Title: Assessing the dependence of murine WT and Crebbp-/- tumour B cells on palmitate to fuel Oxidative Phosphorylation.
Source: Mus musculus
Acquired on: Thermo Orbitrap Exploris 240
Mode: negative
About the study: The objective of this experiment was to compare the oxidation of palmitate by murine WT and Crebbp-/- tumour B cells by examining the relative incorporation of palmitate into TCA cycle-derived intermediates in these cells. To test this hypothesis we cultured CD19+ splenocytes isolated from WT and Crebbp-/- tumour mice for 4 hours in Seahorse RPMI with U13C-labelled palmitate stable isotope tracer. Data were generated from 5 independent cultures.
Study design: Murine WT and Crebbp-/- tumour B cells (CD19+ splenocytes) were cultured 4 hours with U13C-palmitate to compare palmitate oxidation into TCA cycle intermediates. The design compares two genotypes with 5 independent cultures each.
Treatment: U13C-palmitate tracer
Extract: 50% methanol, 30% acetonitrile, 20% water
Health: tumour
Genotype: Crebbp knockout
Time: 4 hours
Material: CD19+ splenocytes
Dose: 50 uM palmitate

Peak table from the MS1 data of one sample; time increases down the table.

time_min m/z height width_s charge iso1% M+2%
0.39 79.957 8.1e4 12 - - -
0.48 186.078 6.1e4 5 - - -
0.51 79.957 8.4e4 8 - - -
0.56 106.041 4.0e5 5 - - -
0.56 107.036 8.0e4 6 - - -
0.62 149.108 6.0e5 24 - - -
0.62 79.957 9.5e4 9 - - -
0.67 116.929 2.0e5 26 - - -
0.75 79.957 8.3e4 8 - - -
0.76 165.058 1.2e5 35 - - -
0.83 149.108 5.9e5 10 - - -
0.89 79.957 8.0e4 8 - - -
0.91 106.041 2.8e5 7 - - -
1.14 106.041 4.6e5 5 - - -
1.14 83.025 1.3e5 6 - - -
1.16 149.108 6.6e5 40 - - -
1.16 795.519 3.4e5 6 1 56 -
1.16 779.626 1.8e5 7 1 52 -
1.16 797.534 1.5e5 11 1 48 -
1.16 821.535 1.1e5 6 - - -
1.16 785.556 9.7e4 8 - - -
1.16 856.510 6.7e4 5 - - -
1.16 799.550 6.4e4 7 - - -
1.16 91.030 6.3e4 5 - - -
1.17 763.572 7.1e5 7 1 36 20
1.17 771.519 6.1e5 8 - - -
1.17 781.633 2.8e5 6 - - -
1.17 769.503 2.8e5 7 1 58 -
1.17 819.519 2.6e5 9 1 67 -
1.17 723.479 2.2e5 7 2 87 -
1.17 817.503 1.9e5 11 1 47 -
1.17 83.058 1.2e5 13 - - -
1.17 761.556 1.1e5 9 - - -
1.17 719.487 9.3e4 5 - - -
1.17 743.487 8.4e4 5 - - -
1.17 789.587 8.1e4 6 - - -
1.17 841.503 8.1e4 7 - - -
1.17 845.534 6.7e4 6 - - -
1.17 792.519 6.6e4 6 - - -
1.17 83.170 5.3e4 5 - - -
1.17 247.137 4.0e4 6 - - -
1.19 416.761 6.9e5 6 2 43 -
1.19 861.550 5.5e5 9 1 54 21
1.19 832.514 5.4e5 7 - - -
1.19 98.395 5.2e5 6 - - -
1.19 784.514 3.7e5 8 1 47 -
1.19 92.726 3.3e5 5 - - -
1.19 745.503 2.5e5 11 - - -
1.19 98.507 2.3e5 7 - - -
1.19 392.761 2.2e5 9 2 57 -
1.19 869.554 2.1e5 6 1 60 -
1.19 852.591 2.1e5 6 1 39 -
1.19 92.838 1.5e5 7 - - -
1.19 851.587 1.4e5 10 - - -
1.19 710.471 1.4e5 9 2 84 -
1.19 826.583 1.3e5 9 - - -
1.19 98.171 1.2e5 7 - - -
1.19 87.393 1.1e5 7 - - -
1.19 793.502 1.0e5 11 1 69 -
1.19 828.590 1.0e5 4 - - -
1.19 90.059 8.0e4 6 - - -
1.19 459.294 6.6e4 5 - - -
1.19 93.174 4.6e4 5 - - -
1.19 711.980 4.4e4 6 - - -
1.19 74.007 4.0e4 4 - - -
1.19 592.866 3.9e4 5 2 106 -
1.20 873.572 6.9e5 9 1 34 12
1.20 833.518 5.0e5 7 - - -
1.20 808.514 4.8e5 7 1 43 -
1.20 473.283 4.2e5 9 1 32 -
1.20 822.552 3.5e5 6 1 40 29
1.20 782.498 3.4e5 7 1 41 -
1.20 881.519 2.5e5 7 1 44 -
1.20 418.777 1.7e5 7 2 52 -
1.20 850.583 1.6e5 6 - - -
1.20 871.534 1.6e5 8 1 58 -
1.20 402.745 1.0e5 6 - - -
1.20 95.281 8.1e4 6 - - -
1.20 721.503 6.6e4 6 - - -
1.22 772.529 7.4e5 18 - - -
1.22 339.200 6.1e5 12 - - -
1.22 758.498 5.3e5 9 1 36 -
1.22 404.761 1.7e5 11 2 76 -
1.22 653.302 1.7e5 13 1 25 -
1.22 732.482 1.6e5 6 1 49 -
1.22 351.221 1.2e5 11 - - -
1.22 872.569 9.2e4 8 - - -
1.22 843.518 7.1e4 6 - - -
1.23 722.513 7.5e5 22 1 45 -
1.23 752.561 6.2e5 23 - - -
1.23 751.548 5.5e5 23 - - -
1.23 293.180 3.7e5 8 - - -
1.23 587.385 3.1e5 7 2 60 -
1.23 279.164 2.5e5 9 - - -
1.23 780.577 2.3e5 16 - - -
1.23 786.508 1.5e5 15 - - -
1.23 337.206 1.3e5 9 - - -
1.23 82.946 1.1e5 16 - - -
1.23 84.724 8.6e4 11 - - -
1.23 85.172 8.3e4 21 - - -
